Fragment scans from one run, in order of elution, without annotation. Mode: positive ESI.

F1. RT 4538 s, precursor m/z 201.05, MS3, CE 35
| m/z | INTENSITY |
| ---: | ---: |
| 114.9223 | 18 |
| 143.0478 | 57 |
| 170.9517 | 100 |
| 173.0628 | 69 |

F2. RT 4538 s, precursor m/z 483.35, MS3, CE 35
| m/z | INTENSITY |
| ---: | ---: |
| 154.9013 | 16 |
| 156.0509 | 9 |
| 158.0205 | 26 |
| 176.9638 | 4 |
| 185.3337 | 22 |
| 186.9410 | 13 |
| 201.3359 | 6 |
| 202.2112 | 7 |
| 223.2427 | 16 |
| 255.2095 | 6 |
| 257.3271 | 9 |
| 258.3738 | 6 |
| 267.2543 | 14 |
| 268.1746 | 44 |
| 285.1619 | 63 |
| 286.3707 | 49 |
| 287.2811 | 13 |
| 295.3143 | 8 |
| 329.2766 | 17 |
| 332.3516 | 7 |
| 349.1359 | 6 |
| 356.4482 | 18 |
| 369.5708 | 11 |
| 372.2418 | 16 |
| 389.1823 | 10 |
| 407.4633 | 13 |
| 437.3630 | 13 |
| 440.4008 | 100 |
| 455.5727 | 14 |
| 465.7479 | 26 |

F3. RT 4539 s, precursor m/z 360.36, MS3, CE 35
| m/z | INTENSITY |
| ---: | ---: |
| 190.2944 | 53 |
| 193.1356 | 47 |
| 199.3463 | 29 |
| 202.0135 | 23 |
| 225.0695 | 31 |
| 251.9312 | 22 |
| 268.2956 | 100 |

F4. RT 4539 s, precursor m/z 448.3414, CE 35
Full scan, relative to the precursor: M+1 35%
| m/z | INTENSITY |
| ---: | ---: |
| 131.0719 | 14 |
| 133.1538 | 45 |
| 142.8419 | 12 |
| 147.1485 | 35 |
| 153.0810 | 17 |
| 157.0006 | 26 |
| 161.1273 | 75 |
| 175.0319 | 46 |
| 177.1705 | 43 |
| 184.0240 | 6 |
| 185.2167 | 60 |
| 186.2018 | 15 |
| 187.1470 | 41 |
| 189.1156 | 31 |
| 199.2313 | 27 |
| 202.9390 | 43 |
| 205.1744 | 17 |
| 236.8076 | 8 |
| 242.9283 | 10 |
| 245.2860 | 100 |
| 251.0573 | 7 |
| 259.2060 | 31 |
| 263.0479 | 26 |
| 267.2923 | 7 |
| 269.3201 | 84 |
| 291.0561 | 20 |
| 291.6864 | 13 |
| 308.1353 | 14 |
| 319.2325 | 20 |
| 321.2526 | 18 |
| 333.2505 | 10 |
| 366.3708 | 7 |
| 389.4302 | 24 |
| 412.4207 | 8 |
| 430.3082 | 55 |
| 438.7096 | 18 |

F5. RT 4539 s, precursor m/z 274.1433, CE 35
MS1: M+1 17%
| m/z | INTENSITY |
| ---: | ---: |
| 135.0122 | 9 |
| 175.0937 | 4 |
| 201.0147 | 100 |

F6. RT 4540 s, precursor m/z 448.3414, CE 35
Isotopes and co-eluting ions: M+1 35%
| m/z | INTENSITY |
| ---: | ---: |
| 131.0095 | 21 |
| 133.0494 | 21 |
| 135.1327 | 18 |
| 143.0655 | 14 |
| 145.0719 | 26 |
| 147.0770 | 29 |
| 156.9261 | 68 |
| 161.0343 | 25 |
| 163.2140 | 18 |
| 171.1292 | 44 |
| 172.0105 | 11 |
| 175.1515 | 22 |
| 185.0616 | 50 |
| 186.0970 | 15 |
| 188.8763 | 17 |
| 191.1405 | 13 |
| 199.2029 | 34 |
| 201.0724 | 17 |
| 203.1362 | 44 |
| 213.1659 | 19 |
| 217.0506 | 12 |
| 243.1109 | 25 |
| 245.2857 | 40 |
| 246.1389 | 10 |
| 258.7908 | 12 |
| 269.2865 | 100 |
| 270.2454 | 29 |
| 277.1314 | 11 |
| 287.3491 | 37 |
| 288.2482 | 13 |
| 291.1509 | 13 |
| 305.2563 | 49 |
| 306.2348 | 16 |
| 319.2654 | 28 |
| 389.2731 | 41 |
| 431.2254 | 24 |

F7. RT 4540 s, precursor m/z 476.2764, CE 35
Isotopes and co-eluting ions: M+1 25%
| m/z | INTENSITY |
| ---: | ---: |
| 335.3605 | 43 |
| 415.1647 | 7 |
| 458.1990 | 100 |

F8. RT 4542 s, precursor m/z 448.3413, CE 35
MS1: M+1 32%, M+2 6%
| m/z | INTENSITY |
| ---: | ---: |
| 128.0978 | 8 |
| 133.1006 | 39 |
| 136.8491 | 8 |
| 141.0941 | 23 |
| 142.0013 | 7 |
| 142.9958 | 34 |
| 144.0738 | 8 |
| 145.0568 | 26 |
| 146.9368 | 52 |
| 149.0741 | 13 |
| 151.0179 | 19 |
| 156.9694 | 43 |
| 157.9634 | 11 |
| 159.1121 | 14 |
| 161.1507 | 68 |
| 169.1010 | 7 |
| 170.9911 | 23 |
| 175.1923 | 21 |
| 185.0424 | 28 |
| 199.0966 | 47 |
| 207.1711 | 26 |
| 245.1718 | 100 |
| 251.0077 | 22 |
| 254.9322 | 7 |
| 269.2499 | 64 |
| 277.2106 | 15 |
| 287.1562 | 57 |
| 291.1881 | 9 |
| 305.2804 | 62 |
| 307.3361 | 49 |
| 319.2414 | 100 |
| 321.1623 | 22 |
| 359.2272 | 9 |
| 389.1546 | 82 |
| 403.0924 | 9 |
| 434.1900 | 14 |

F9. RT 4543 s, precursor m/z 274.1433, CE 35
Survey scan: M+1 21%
| m/z | INTENSITY |
| ---: | ---: |
| 135.0201 | 10 |
| 175.1024 | 5 |
| 200.9912 | 100 |

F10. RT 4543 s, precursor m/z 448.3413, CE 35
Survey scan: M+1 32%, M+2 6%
| m/z | INTENSITY |
| ---: | ---: |
| 133.0233 | 8 |
| 142.9717 | 8 |
| 144.0319 | 9 |
| 144.9118 | 13 |
| 146.9386 | 17 |
| 148.9173 | 22 |
| 156.9389 | 45 |
| 158.9578 | 12 |
| 161.0972 | 29 |
| 163.1530 | 19 |
| 171.0488 | 32 |
| 175.0937 | 18 |
| 177.1526 | 16 |
| 185.1332 | 36 |
| 186.1438 | 6 |
| 187.1858 | 14 |
| 189.1049 | 11 |
| 191.0727 | 16 |
| 199.1744 | 29 |
| 203.1217 | 26 |
| 205.2489 | 8 |
| 243.3070 | 22 |
| 245.1385 | 41 |
| 259.2077 | 21 |
| 263.2338 | 9 |
| 269.3002 | 100 |
| 270.1895 | 18 |
| 277.1604 | 16 |
| 287.3348 | 38 |
| 305.1920 | 48 |
| 306.2014 | 7 |
| 319.3040 | 25 |
| 333.0968 | 12 |
| 389.2428 | 33 |
| 390.1710 | 9 |
| 413.2399 | 7 |

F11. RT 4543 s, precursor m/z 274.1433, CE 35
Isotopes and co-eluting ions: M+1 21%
| m/z | INTENSITY |
| ---: | ---: |
| 135.0437 | 8 |
| 135.9534 | 5 |
| 174.0329 | 5 |
| 201.0687 | 56 |
| 202.0555 | 100 |

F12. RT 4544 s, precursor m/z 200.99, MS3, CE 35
| m/z | INTENSITY |
| ---: | ---: |
| 114.9626 | 18 |
| 143.0013 | 70 |
| 159.0737 | 16 |
| 171.0318 | 100 |
| 173.0534 | 51 |

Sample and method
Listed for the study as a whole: food metagenome, blank sample
Acquired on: LTQ-FT (Thermo Fisher Scientific)
Run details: organism: food metagenome; food: Pork sausage Vienna
Study: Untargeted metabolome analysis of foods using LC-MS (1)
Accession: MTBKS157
